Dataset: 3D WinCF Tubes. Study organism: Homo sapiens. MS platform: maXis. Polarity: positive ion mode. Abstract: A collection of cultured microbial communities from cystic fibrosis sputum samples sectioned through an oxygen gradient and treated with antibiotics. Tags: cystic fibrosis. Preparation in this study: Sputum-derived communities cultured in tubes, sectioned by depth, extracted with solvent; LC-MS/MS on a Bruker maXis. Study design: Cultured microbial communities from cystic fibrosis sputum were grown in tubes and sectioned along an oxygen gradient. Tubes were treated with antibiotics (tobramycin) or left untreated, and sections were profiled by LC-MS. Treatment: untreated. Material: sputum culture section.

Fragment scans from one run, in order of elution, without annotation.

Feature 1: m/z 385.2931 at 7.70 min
```
m/z:79.056 y:7
m/z:86.091 y:4
m/z:97.102 y:6
m/z:109.062 y:7
m/z:115.037 y:7
m/z:124.999 y:7
m/z:135.039 y:7
m/z:136.122 y:6
m/z:136.930 y:8
m/z:141.001 y:9
m/z:153.050 y:9
m/z:155.959 y:6
m/z:163.112 y:7
m/z:167.019 y:7
m/z:184.066 y:8
m/z:193.082 y:5
m/z:196.071 y:6
m/z:203.106 y:5
m/z:209.113 y:7
m/z:220.179 y:8
m/z:223.172 y:3
m/z:227.118 y:7
m/z:237.110 y:7
m/z:244.960 y:6
m/z:249.260 y:5
m/z:303.332 y:5
m/z:310.320 y:4
m/z:313.184 y:6
m/z:321.210 y:4
m/z:324.326 y:23
m/z:324.371 y:8
m/z:325.332 y:5
m/z:327.076 y:4
m/z:349.422 y:6
m/z:362.348 y:5
m/z:385.294 y:100
```

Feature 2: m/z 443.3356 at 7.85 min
```
m/z:96.086 y:13
m/z:102.091 y:12
m/z:126.868 y:13
m/z:134.015 y:15
m/z:137.091 y:14
m/z:148.116 y:9
m/z:149.095 y:14
m/z:176.111 y:12
m/z:181.119 y:11
m/z:182.122 y:12
m/z:184.070 y:11
m/z:185.073 y:14
m/z:186.911 y:10
m/z:202.220 y:11
m/z:203.103 y:11
m/z:208.125 y:12
m/z:208.154 y:13
m/z:212.059 y:12
m/z:226.142 y:9
m/z:235.151 y:11
m/z:237.103 y:12
m/z:238.065 y:11
m/z:246.955 y:10
m/z:248.886 y:14
m/z:253.195 y:11
m/z:279.697 y:10
m/z:283.266 y:10
m/z:289.195 y:11
m/z:293.120 y:12
m/z:302.111 y:11
m/z:339.213 y:10
m/z:340.319 y:11
m/z:341.321 y:11
m/z:423.350 y:11
m/z:426.336 y:11
m/z:443.335 y:100
```

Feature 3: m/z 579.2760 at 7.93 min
```
m/z:95.081 y:9
m/z:111.043 y:12
m/z:113.099 y:13
m/z:130.054 y:10
m/z:158.081 y:9
m/z:168.043 y:10
m/z:173.038 y:10
m/z:178.842 y:9
m/z:187.063 y:10
m/z:205.101 y:12
m/z:207.991 y:8
m/z:211.046 y:10
m/z:214.061 y:8
m/z:233.079 y:8
m/z:258.138 y:9
m/z:273.144 y:9
m/z:290.153 y:9
m/z:307.253 y:9
m/z:319.183 y:8
m/z:394.211 y:11
m/z:407.172 y:8
m/z:421.295 y:13
m/z:433.425 y:9
m/z:437.197 y:10
m/z:459.264 y:8
m/z:464.220 y:8
m/z:501.374 y:9
m/z:516.313 y:8
m/z:518.213 y:8
m/z:534.287 y:8
m/z:543.489 y:12
m/z:561.263 y:10
m/z:561.388 y:8
m/z:563.292 y:9
m/z:571.869 y:10
m/z:579.276 y:100
```

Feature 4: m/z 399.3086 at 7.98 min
```
m/z:93.080 y:9
m/z:110.069 y:8
m/z:126.048 y:7
m/z:136.928 y:6
m/z:145.061 y:8
m/z:151.036 y:9
m/z:161.115 y:7
m/z:162.057 y:11
m/z:163.997 y:7
m/z:165.129 y:7
m/z:167.804 y:11
m/z:168.036 y:8
m/z:184.081 y:11
m/z:189.095 y:10
m/z:190.958 y:7
m/z:192.952 y:7
m/z:196.929 y:7
m/z:211.044 y:8
m/z:213.956 y:8
m/z:217.199 y:7
m/z:226.086 y:8
m/z:258.982 y:6
m/z:264.277 y:9
m/z:265.270 y:8
m/z:267.168 y:8
m/z:289.114 y:7
m/z:293.218 y:8
m/z:300.200 y:7
m/z:311.151 y:9
m/z:338.203 y:9
m/z:343.208 y:6
m/z:355.315 y:7
m/z:356.241 y:10
m/z:397.236 y:10
m/z:397.320 y:6
m/z:399.308 y:100
```

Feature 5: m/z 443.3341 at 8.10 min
```
m/z:97.061 y:8
m/z:98.978 y:7
m/z:151.009 y:8
m/z:167.079 y:9
m/z:168.037 y:9
m/z:172.954 y:10
m/z:209.053 y:8
m/z:215.086 y:12
m/z:240.198 y:13
m/z:242.205 y:5
m/z:243.134 y:7
m/z:252.990 y:7
m/z:282.323 y:11
m/z:284.267 y:7
m/z:296.283 y:10
m/z:301.134 y:7
m/z:315.172 y:14
m/z:319.204 y:10
m/z:321.232 y:12
m/z:325.195 y:11
m/z:341.339 y:12
m/z:367.772 y:5
m/z:368.264 y:9
m/z:369.329 y:5
m/z:370.362 y:9
m/z:383.210 y:6
m/z:385.116 y:5
m/z:385.178 y:7
m/z:385.280 y:7
m/z:398.292 y:7
m/z:404.312 y:5
m/z:407.364 y:4
m/z:439.485 y:6
m/z:441.295 y:9
m/z:443.335 y:100
```

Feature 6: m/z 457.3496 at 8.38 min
```
m/z:75.017 y:4
m/z:84.079 y:5
m/z:91.060 y:6
m/z:109.852 y:5
m/z:124.040 y:6
m/z:130.061 y:5
m/z:132.077 y:4
m/z:133.093 y:5
m/z:135.020 y:5
m/z:137.060 y:6
m/z:140.044 y:5
m/z:155.068 y:5
m/z:159.027 y:5
m/z:162.944 y:5
m/z:168.082 y:7
m/z:169.086 y:5
m/z:175.097 y:5
m/z:184.071 y:5
m/z:196.074 y:6
m/z:220.218 y:4
m/z:222.964 y:5
m/z:237.099 y:5
m/z:260.131 y:5
m/z:261.127 y:11
m/z:270.142 y:4
m/z:270.211 y:5
m/z:282.236 y:5
m/z:324.242 y:6
m/z:325.034 y:5
m/z:329.352 y:5
m/z:334.298 y:5
m/z:390.317 y:5
m/z:392.334 y:4
m/z:438.341 y:6
m/z:443.875 y:5
m/z:457.349 y:100
```

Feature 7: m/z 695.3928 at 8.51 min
```
m/z:109.099 y:8
m/z:141.100 y:12
m/z:151.094 y:10
m/z:161.095 y:8
m/z:184.068 y:19
m/z:184.112 y:9
m/z:243.171 y:9
m/z:244.232 y:14
m/z:248.165 y:13
m/z:268.234 y:11
m/z:282.273 y:8
m/z:314.290 y:9
m/z:315.182 y:8
m/z:317.165 y:10
m/z:326.312 y:11
m/z:350.207 y:10
m/z:363.204 y:9
m/z:374.155 y:9
m/z:407.267 y:9
m/z:431.862 y:9
m/z:434.191 y:8
m/z:444.340 y:11
m/z:495.360 y:12
m/z:524.467 y:9
m/z:528.015 y:9
m/z:535.625 y:10
m/z:549.628 y:8
m/z:550.523 y:24
m/z:551.504 y:20
m/z:551.802 y:8
m/z:552.522 y:27
m/z:553.531 y:21
m/z:574.834 y:8
m/z:591.254 y:8
m/z:603.517 y:8
m/z:695.393 y:100
```

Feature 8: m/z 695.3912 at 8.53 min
```
m/z:97.094 y:11
m/z:111.118 y:10
m/z:114.095 y:10
m/z:149.143 y:8
m/z:162.105 y:13
m/z:184.071 y:37
m/z:229.130 y:8
m/z:249.172 y:8
m/z:284.160 y:9
m/z:302.311 y:8
m/z:313.124 y:10
m/z:313.290 y:10
m/z:334.091 y:9
m/z:366.157 y:8
m/z:371.276 y:9
m/z:380.169 y:9
m/z:398.325 y:9
m/z:460.666 y:8
m/z:497.850 y:10
m/z:532.740 y:9
m/z:534.351 y:8
m/z:535.666 y:8
m/z:548.375 y:10
m/z:549.655 y:8
m/z:550.530 y:9
m/z:551.506 y:39
m/z:551.599 y:8
m/z:552.523 y:14
m/z:553.531 y:8
m/z:619.408 y:7
m/z:620.453 y:7
m/z:634.420 y:10
m/z:681.667 y:7
m/z:692.600 y:13
m/z:693.557 y:10
m/z:695.394 y:100
```

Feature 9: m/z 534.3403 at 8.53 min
```
m/z:144.079 y:8
m/z:151.109 y:8
m/z:153.050 y:7
m/z:163.066 y:10
m/z:169.156 y:7
m/z:185.070 y:8
m/z:207.166 y:8
m/z:221.109 y:7
m/z:222.112 y:9
m/z:241.191 y:9
m/z:278.163 y:13
m/z:282.300 y:7
m/z:288.016 y:9
m/z:301.210 y:10
m/z:310.089 y:8
m/z:328.199 y:11
m/z:342.162 y:8
m/z:349.114 y:9
m/z:361.350 y:7
m/z:365.310 y:10
m/z:366.138 y:8
m/z:366.169 y:10
m/z:366.207 y:7
m/z:379.278 y:10
m/z:405.183 y:9
m/z:415.184 y:10
m/z:422.220 y:37
m/z:423.209 y:13
m/z:437.203 y:8
m/z:446.349 y:10
m/z:449.269 y:9
m/z:465.178 y:9
m/z:478.408 y:9
m/z:495.187 y:7
m/z:525.196 y:8
m/z:534.339 y:100
```

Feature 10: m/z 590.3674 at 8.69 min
```
m/z:106.954 y:20
m/z:111.047 y:15
m/z:133.082 y:18
m/z:155.004 y:19
m/z:174.094 y:17
m/z:177.091 y:16
m/z:184.077 y:17
m/z:191.032 y:16
m/z:205.081 y:19
m/z:206.091 y:24
m/z:207.138 y:16
m/z:210.167 y:16
m/z:223.098 y:35
m/z:234.146 y:17
m/z:244.132 y:25
m/z:256.139 y:37
m/z:280.154 y:29
m/z:298.185 y:16
m/z:315.038 y:19
m/z:320.157 y:18
m/z:322.287 y:17
m/z:335.150 y:21
m/z:335.223 y:18
m/z:344.182 y:22
m/z:389.207 y:16
m/z:400.277 y:18
m/z:418.215 y:21
m/z:421.258 y:18
m/z:452.345 y:17
m/z:470.332 y:25
m/z:478.239 y:23
m/z:528.332 y:20
m/z:530.346 y:34
m/z:531.352 y:24
m/z:588.360 y:48
m/z:590.365 y:100
```

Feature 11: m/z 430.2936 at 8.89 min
```
m/z:109.062 y:14
m/z:119.053 y:11
m/z:120.078 y:9
m/z:121.060 y:13
m/z:123.076 y:17
m/z:125.130 y:9
m/z:133.117 y:11
m/z:149.057 y:21
m/z:151.067 y:10
m/z:151.145 y:11
m/z:153.058 y:14
m/z:156.135 y:13
m/z:167.068 y:11
m/z:177.070 y:13
m/z:178.106 y:12
m/z:179.006 y:9
m/z:184.083 y:12
m/z:184.144 y:11
m/z:187.020 y:11
m/z:190.126 y:11
m/z:195.065 y:11
m/z:210.167 y:9
m/z:216.128 y:12
m/z:243.087 y:11
m/z:297.146 y:12
m/z:311.295 y:11
m/z:318.163 y:26
m/z:319.169 y:25
m/z:342.288 y:15
m/z:373.336 y:11
m/z:374.231 y:14
m/z:388.356 y:9
m/z:407.351 y:11
m/z:427.375 y:11
m/z:428.350 y:9
m/z:430.291 y:100
```

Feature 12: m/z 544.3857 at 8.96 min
```
m/z:62.963 y:5
m/z:93.072 y:5
m/z:105.067 y:5
m/z:109.099 y:5
m/z:117.076 y:6
m/z:123.040 y:5
m/z:124.089 y:5
m/z:133.064 y:10
m/z:133.098 y:5
m/z:135.080 y:6
m/z:136.046 y:5
m/z:151.076 y:14
m/z:161.058 y:21
m/z:161.095 y:6
m/z:162.062 y:9
m/z:176.790 y:7
m/z:179.069 y:26
m/z:184.058 y:5
m/z:189.055 y:19
m/z:198.080 y:5
m/z:207.064 y:23
m/z:208.068 y:14
m/z:218.119 y:11
m/z:225.076 y:100
m/z:226.080 y:13
m/z:236.128 y:7
m/z:240.121 y:5
m/z:243.083 y:9
m/z:264.124 y:17
m/z:265.066 y:5
m/z:267.083 y:5
m/z:309.194 y:5
m/z:337.224 y:5
m/z:432.257 y:8
m/z:434.251 y:20
m/z:541.544 y:5
```

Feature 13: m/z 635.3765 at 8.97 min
```
m/z:84.088 y:9
m/z:104.103 y:10
m/z:140.077 y:10
m/z:184.074 y:26
m/z:205.082 y:11
m/z:206.088 y:11
m/z:213.113 y:11
m/z:223.121 y:9
m/z:233.079 y:16
m/z:251.091 y:27
m/z:251.174 y:8
m/z:252.094 y:15
m/z:264.270 y:13
m/z:269.103 y:12
m/z:291.082 y:10
m/z:351.100 y:14
m/z:403.212 y:12
m/z:404.207 y:9
m/z:414.265 y:9
m/z:460.272 y:19
m/z:461.276 y:13
m/z:462.265 y:8
m/z:463.230 y:73
m/z:464.235 y:19
m/z:515.336 y:12
m/z:520.293 y:14
m/z:523.249 y:12
m/z:524.280 y:8
m/z:572.395 y:18
m/z:575.353 y:67
m/z:575.408 y:8
m/z:575.476 y:9
m/z:576.365 y:39
m/z:632.415 y:46
m/z:633.417 y:16
m/z:635.374 y:100
```

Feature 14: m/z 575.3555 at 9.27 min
```
m/z:95.081 y:13
m/z:97.096 y:13
m/z:109.097 y:13
m/z:124.997 y:11
m/z:147.082 y:12
m/z:159.077 y:11
m/z:162.106 y:12
m/z:177.084 y:20
m/z:180.040 y:14
m/z:195.012 y:14
m/z:204.113 y:13
m/z:205.085 y:13
m/z:206.089 y:12
m/z:224.102 y:11
m/z:227.130 y:13
m/z:233.078 y:19
m/z:249.118 y:13
m/z:251.089 y:31
m/z:270.108 y:11
m/z:273.189 y:12
m/z:291.079 y:11
m/z:353.238 y:11
m/z:371.249 y:13
m/z:387.280 y:12
m/z:403.206 y:36
m/z:404.220 y:14
m/z:405.233 y:16
m/z:425.327 y:15
m/z:462.298 y:12
m/z:463.242 y:23
m/z:464.235 y:21
m/z:465.251 y:14
m/z:515.345 y:20
m/z:516.334 y:22
m/z:572.397 y:11
m/z:575.354 y:100
```

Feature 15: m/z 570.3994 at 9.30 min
```
m/z:91.052 y:8
m/z:105.069 y:7
m/z:117.089 y:8
m/z:121.072 y:7
m/z:125.003 y:10
m/z:133.096 y:9
m/z:135.076 y:9
m/z:146.069 y:8
m/z:159.067 y:10
m/z:161.057 y:8
m/z:161.092 y:16
m/z:177.090 y:20
m/z:195.993 y:8
m/z:205.087 y:34
m/z:206.090 y:12
m/z:215.062 y:8
m/z:215.082 y:11
m/z:223.092 y:9
m/z:233.078 y:31
m/z:234.151 y:13
m/z:234.182 y:8
m/z:235.147 y:8
m/z:246.143 y:8
m/z:251.091 y:100
m/z:252.092 y:30
m/z:253.096 y:11
m/z:269.102 y:43
m/z:282.270 y:7
m/z:293.165 y:7
m/z:306.299 y:8
m/z:311.172 y:8
m/z:315.168 y:8
m/z:349.192 y:8
m/z:381.224 y:8
m/z:460.267 y:12
m/z:567.308 y:10
```

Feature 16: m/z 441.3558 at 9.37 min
```
m/z:95.079 y:7
m/z:105.069 y:9
m/z:114.059 y:10
m/z:121.104 y:14
m/z:125.019 y:11
m/z:142.048 y:10
m/z:155.014 y:8
m/z:165.047 y:7
m/z:172.108 y:8
m/z:184.079 y:7
m/z:190.121 y:4
m/z:212.974 y:6
m/z:213.119 y:10
m/z:216.177 y:8
m/z:238.166 y:5
m/z:258.032 y:6
m/z:263.205 y:7
m/z:326.307 y:9
m/z:327.299 y:5
m/z:340.004 y:4
m/z:341.244 y:11
m/z:344.324 y:7
m/z:352.327 y:7
m/z:365.313 y:10
m/z:370.288 y:5
m/z:374.154 y:6
m/z:379.181 y:5
m/z:385.814 y:4
m/z:404.348 y:7
m/z:414.330 y:8
m/z:441.355 y:100
```

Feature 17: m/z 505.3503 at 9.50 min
```
m/z:90.972 y:14
m/z:98.989 y:10
m/z:109.098 y:13
m/z:216.069 y:14
m/z:223.109 y:9
m/z:225.100 y:11
m/z:226.094 y:11
m/z:230.217 y:10
m/z:240.053 y:10
m/z:242.106 y:16
m/z:245.153 y:12
m/z:251.307 y:16
m/z:256.129 y:12
m/z:265.108 y:14
m/z:273.252 y:10
m/z:280.090 y:15
m/z:282.106 y:13
m/z:347.219 y:13
m/z:350.196 y:16
m/z:369.360 y:11
m/z:391.208 y:17
m/z:393.228 y:36
m/z:394.206 y:10
m/z:394.229 y:16
m/z:395.210 y:11
m/z:411.365 y:10
m/z:413.913 y:9
m/z:415.310 y:12
m/z:445.514 y:11
m/z:447.400 y:10
m/z:463.360 y:9
m/z:467.359 y:10
m/z:474.256 y:12
m/z:503.336 y:49
m/z:503.463 y:11
m/z:505.349 y:100
```

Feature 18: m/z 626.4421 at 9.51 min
```
m/z:101.070 y:27
m/z:117.093 y:16
m/z:159.076 y:16
m/z:166.055 y:15
m/z:218.922 y:14
m/z:223.058 y:23
m/z:254.195 y:15
m/z:265.259 y:15
m/z:266.139 y:100
m/z:275.165 y:31
m/z:281.053 y:16
m/z:283.323 y:18
m/z:284.150 y:24
m/z:288.121 y:21
m/z:297.082 y:22
m/z:305.159 y:16
m/z:308.146 y:39
m/z:309.154 y:18
m/z:326.159 y:15
m/z:331.226 y:23
m/z:346.176 y:20
m/z:355.070 y:41
m/z:356.067 y:17
m/z:364.201 y:21
m/z:371.098 y:63
m/z:382.218 y:15
m/z:385.166 y:30
m/z:414.246 y:18
m/z:429.089 y:22
m/z:430.090 y:15
m/z:438.291 y:15
m/z:441.223 y:16
m/z:463.304 y:41
m/z:515.379 y:15
m/z:568.422 y:31
m/z:626.444 y:19
```

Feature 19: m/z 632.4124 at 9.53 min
```
m/z:80.996 y:14
m/z:135.110 y:15
m/z:153.045 y:15
m/z:161.137 y:15
m/z:166.901 y:18
m/z:167.899 y:16
m/z:179.110 y:15
m/z:184.071 y:25
m/z:192.144 y:18
m/z:207.068 y:14
m/z:209.121 y:14
m/z:217.140 y:23
m/z:225.043 y:17
m/z:247.239 y:15
m/z:248.129 y:60
m/z:258.796 y:14
m/z:266.140 y:66
m/z:268.148 y:15
m/z:284.190 y:23
m/z:285.007 y:15
m/z:293.175 y:86
m/z:314.142 y:17
m/z:322.205 y:17
m/z:326.160 y:14
m/z:334.171 y:16
m/z:335.212 y:14
m/z:342.034 y:20
m/z:366.188 y:17
m/z:461.275 y:16
m/z:477.329 y:17
m/z:511.816 y:14
m/z:570.377 y:14
m/z:571.376 y:15
m/z:575.362 y:17
m/z:630.405 y:29
m/z:632.413 y:100
```

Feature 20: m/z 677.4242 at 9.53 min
```
m/z:110.067 y:10
m/z:183.206 y:10
m/z:201.085 y:13
m/z:203.089 y:13
m/z:205.108 y:10
m/z:213.128 y:10
m/z:223.097 y:9
m/z:229.138 y:10
m/z:237.228 y:10
m/z:239.253 y:10
m/z:247.121 y:9
m/z:262.100 y:11
m/z:273.104 y:10
m/z:279.088 y:21
m/z:297.099 y:16
m/z:313.276 y:10
m/z:326.300 y:10
m/z:445.241 y:10
m/z:453.166 y:18
m/z:505.280 y:21
m/z:506.285 y:25
m/z:507.285 y:10
m/z:538.496 y:10
m/z:547.337 y:13
m/z:551.324 y:25
m/z:586.103 y:10
m/z:607.392 y:14
m/z:607.557 y:13
m/z:617.355 y:14
m/z:617.400 y:28
m/z:663.443 y:12
m/z:674.464 y:18
m/z:675.406 y:14
m/z:675.471 y:20
m/z:675.563 y:13
m/z:677.422 y:100
```

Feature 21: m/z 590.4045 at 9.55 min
```
m/z:109.064 y:8
m/z:151.146 y:7
m/z:154.092 y:7
m/z:164.075 y:7
m/z:167.974 y:8
m/z:173.080 y:8
m/z:177.086 y:12
m/z:177.110 y:8
m/z:183.053 y:7
m/z:204.111 y:7
m/z:207.069 y:11
m/z:216.242 y:9
m/z:225.109 y:7
m/z:235.055 y:10
m/z:236.065 y:10
m/z:253.073 y:9
m/z:254.069 y:7
m/z:263.121 y:7
m/z:278.177 y:8
m/z:309.129 y:7
m/z:310.320 y:7
m/z:340.279 y:8
m/z:346.286 y:9
m/z:366.147 y:22
m/z:367.142 y:8
m/z:377.264 y:7
m/z:383.339 y:7
m/z:405.188 y:7
m/z:478.284 y:23
m/z:479.268 y:19
m/z:480.292 y:7
m/z:531.378 y:8
m/z:532.451 y:8
m/z:535.326 y:9
m/z:535.519 y:7
m/z:590.403 y:100
```

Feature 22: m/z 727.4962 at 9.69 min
```
m/z:144.131 y:7
m/z:146.982 y:10
m/z:162.098 y:6
m/z:176.005 y:6
m/z:184.072 y:100
m/z:193.156 y:6
m/z:242.152 y:7
m/z:260.162 y:11
m/z:272.154 y:7
m/z:273.141 y:8
m/z:288.160 y:13
m/z:291.834 y:6
m/z:304.157 y:6
m/z:306.168 y:21
m/z:324.181 y:15
m/z:337.274 y:6
m/z:343.209 y:9
m/z:348.178 y:7
m/z:361.213 y:10
m/z:362.221 y:7
m/z:364.175 y:7
m/z:366.194 y:12
m/z:388.251 y:13
m/z:389.243 y:9
m/z:417.297 y:6
m/z:477.311 y:6
m/z:542.493 y:41
m/z:543.496 y:13
m/z:544.498 y:10
m/z:560.399 y:7
m/z:563.351 y:9
m/z:585.522 y:6
m/z:666.482 y:17
m/z:667.487 y:20
m/z:668.485 y:8
m/z:725.550 y:15
```

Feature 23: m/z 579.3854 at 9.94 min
```
m/z:118.122 y:7
m/z:142.933 y:7
m/z:175.113 y:7
m/z:184.068 y:7
m/z:207.080 y:7
m/z:212.047 y:8
m/z:217.166 y:8
m/z:224.072 y:8
m/z:230.126 y:8
m/z:241.074 y:9
m/z:242.279 y:14
m/z:251.159 y:8
m/z:252.269 y:8
m/z:252.875 y:7
m/z:264.267 y:10
m/z:271.202 y:7
m/z:292.174 y:8
m/z:338.129 y:8
m/z:353.124 y:7
m/z:392.362 y:8
m/z:405.216 y:7
m/z:414.318 y:8
m/z:443.071 y:9
m/z:450.285 y:7
m/z:465.246 y:16
m/z:467.256 y:17
m/z:468.261 y:7
m/z:522.312 y:10
m/z:536.403 y:8
m/z:546.500 y:8
m/z:559.030 y:8
m/z:576.384 y:8
m/z:576.583 y:13
m/z:577.371 y:55
m/z:577.549 y:16
m/z:579.384 y:100
```

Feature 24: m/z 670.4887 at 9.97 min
```
m/z:124.089 y:15
m/z:177.110 y:15
m/z:182.079 y:32
m/z:193.051 y:16
m/z:200.090 y:16
m/z:207.100 y:19
m/z:211.059 y:37
m/z:219.066 y:21
m/z:228.085 y:34
m/z:233.078 y:17
m/z:235.097 y:30
m/z:236.097 y:23
m/z:244.136 y:23
m/z:255.084 y:30
m/z:261.074 y:34
m/z:279.086 y:100
m/z:284.150 y:47
m/z:297.096 y:67
m/z:302.155 y:23
m/z:311.246 y:17
m/z:353.158 y:77
m/z:382.156 y:16
m/z:386.216 y:20
m/z:398.299 y:18
m/z:409.224 y:28
m/z:414.283 y:30
m/z:415.286 y:22
m/z:452.333 y:17
m/z:465.301 y:17
m/z:471.367 y:19
m/z:479.661 y:17
m/z:498.344 y:32
m/z:595.409 y:19
m/z:610.467 y:50
m/z:611.471 y:20
m/z:615.479 y:15
```

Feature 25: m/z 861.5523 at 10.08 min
```
m/z:149.057 y:9
m/z:184.074 y:7
m/z:205.122 y:8
m/z:219.173 y:9
m/z:267.126 y:7
m/z:275.161 y:6
m/z:415.176 y:100
m/z:416.179 y:26
m/z:418.187 y:6
m/z:471.240 y:99
m/z:472.240 y:33
m/z:473.249 y:7
m/z:527.300 y:90
m/z:528.302 y:51
m/z:529.305 y:7
m/z:563.230 y:33
m/z:563.286 y:6
m/z:564.230 y:19
m/z:581.238 y:35
m/z:582.244 y:9
m/z:583.252 y:6
m/z:583.368 y:18
m/z:584.372 y:6
m/z:619.295 y:31
m/z:620.294 y:10
m/z:637.303 y:30
m/z:638.306 y:7
m/z:675.352 y:21
m/z:675.624 y:6
m/z:676.364 y:8
m/z:693.362 y:15
m/z:731.419 y:21
m/z:732.417 y:9
m/z:858.537 y:14
m/z:859.536 y:12
m/z:861.552 y:25
```

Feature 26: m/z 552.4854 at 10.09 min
```
m/z:85.101 y:12
m/z:87.039 y:11
m/z:89.055 y:13
m/z:98.105 y:14
m/z:119.050 y:14
m/z:133.089 y:14
m/z:136.122 y:14
m/z:142.172 y:13
m/z:174.145 y:10
m/z:177.111 y:11
m/z:185.098 y:15
m/z:186.105 y:14
m/z:203.157 y:10
m/z:227.145 y:18
m/z:231.102 y:15
m/z:239.152 y:17
m/z:252.271 y:14
m/z:255.112 y:12
m/z:264.266 y:37
m/z:265.270 y:11
m/z:275.277 y:12
m/z:282.273 y:23
m/z:283.185 y:13
m/z:287.147 y:15
m/z:298.356 y:14
m/z:323.316 y:11
m/z:327.199 y:10
m/z:341.339 y:13
m/z:406.369 y:10
m/z:509.400 y:10
m/z:517.557 y:14
m/z:532.566 y:12
m/z:537.255 y:13
m/z:538.509 y:10
m/z:550.257 y:10
m/z:550.628 y:100
```

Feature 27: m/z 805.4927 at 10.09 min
```
m/z:83.047 y:7
m/z:146.979 y:9
m/z:163.107 y:12
m/z:184.073 y:63
m/z:191.912 y:6
m/z:205.117 y:7
m/z:287.130 y:6
m/z:345.875 y:6
m/z:365.207 y:8
m/z:413.267 y:7
m/z:415.175 y:91
m/z:416.180 y:22
m/z:417.186 y:8
m/z:471.239 y:75
m/z:472.245 y:18
m/z:473.242 y:10
m/z:527.300 y:100
m/z:528.303 y:28
m/z:529.318 y:8
m/z:563.230 y:34
m/z:564.230 y:11
m/z:581.241 y:25
m/z:582.248 y:7
m/z:609.475 y:6
m/z:619.289 y:14
m/z:620.312 y:10
m/z:621.491 y:8
m/z:623.495 y:6
m/z:662.612 y:14
m/z:675.350 y:24
m/z:689.674 y:6
m/z:693.432 y:6
m/z:731.410 y:13
m/z:732.415 y:6
m/z:747.496 y:7
m/z:787.476 y:11
```

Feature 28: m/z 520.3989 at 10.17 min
```
m/z:59.071 y:5
m/z:84.079 y:6
m/z:95.089 y:6
m/z:123.077 y:6
m/z:124.149 y:6
m/z:149.094 y:10
m/z:163.071 y:6
m/z:163.112 y:6
m/z:174.126 y:6
m/z:177.088 y:7
m/z:190.119 y:15
m/z:190.936 y:6
m/z:191.103 y:36
m/z:194.121 y:6
m/z:199.237 y:6
m/z:208.132 y:7
m/z:209.113 y:9
m/z:210.113 y:6
m/z:219.102 y:6
m/z:232.134 y:6
m/z:233.132 y:9
m/z:233.206 y:6
m/z:237.110 y:8
m/z:250.142 y:100
m/z:251.145 y:28
m/z:262.235 y:6
m/z:278.137 y:36
m/z:279.142 y:12
m/z:280.142 y:10
m/z:296.150 y:19
m/z:297.160 y:6
m/z:325.241 y:6
m/z:326.238 y:6
m/z:333.317 y:6
m/z:408.277 y:22
m/z:520.401 y:41
```

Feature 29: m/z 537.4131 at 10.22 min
```
m/z:124.939 y:11
m/z:142.948 y:10
m/z:177.152 y:8
m/z:197.110 y:11
m/z:198.097 y:11
m/z:217.099 y:12
m/z:227.204 y:12
m/z:255.152 y:18
m/z:256.256 y:9
m/z:264.277 y:10
m/z:265.276 y:15
m/z:266.278 y:12
m/z:277.229 y:10
m/z:278.249 y:8
m/z:281.298 y:10
m/z:282.281 y:26
m/z:283.262 y:7
m/z:299.300 y:12
m/z:309.183 y:10
m/z:310.309 y:12
m/z:311.298 y:9
m/z:324.291 y:13
m/z:346.134 y:9
m/z:363.787 y:9
m/z:377.221 y:7
m/z:392.393 y:8
m/z:413.226 y:8
m/z:423.377 y:13
m/z:426.791 y:8
m/z:482.258 y:8
m/z:521.298 y:8
m/z:521.362 y:8
m/z:534.420 y:11
m/z:534.535 y:11
m/z:535.365 y:9
m/z:537.415 y:100
```

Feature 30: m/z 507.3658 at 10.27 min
```
m/z:96.084 y:10
m/z:105.063 y:12
m/z:111.093 y:9
m/z:126.068 y:11
m/z:135.101 y:12
m/z:140.065 y:11
m/z:141.057 y:12
m/z:142.058 y:15
m/z:205.153 y:12
m/z:233.152 y:11
m/z:237.118 y:8
m/z:239.176 y:18
m/z:283.178 y:7
m/z:284.113 y:13
m/z:337.165 y:6
m/z:342.397 y:7
m/z:377.186 y:7
m/z:382.331 y:7
m/z:393.232 y:18
m/z:394.700 y:12
m/z:395.240 y:13
m/z:395.336 y:6
m/z:396.250 y:5
m/z:410.285 y:7
m/z:419.207 y:8
m/z:436.389 y:7
m/z:440.230 y:5
m/z:444.243 y:10
m/z:447.795 y:6
m/z:502.967 y:5
m/z:504.475 y:9
m/z:505.348 y:17
m/z:505.410 y:12
m/z:505.463 y:5
m/z:505.507 y:11
m/z:507.365 y:100
```
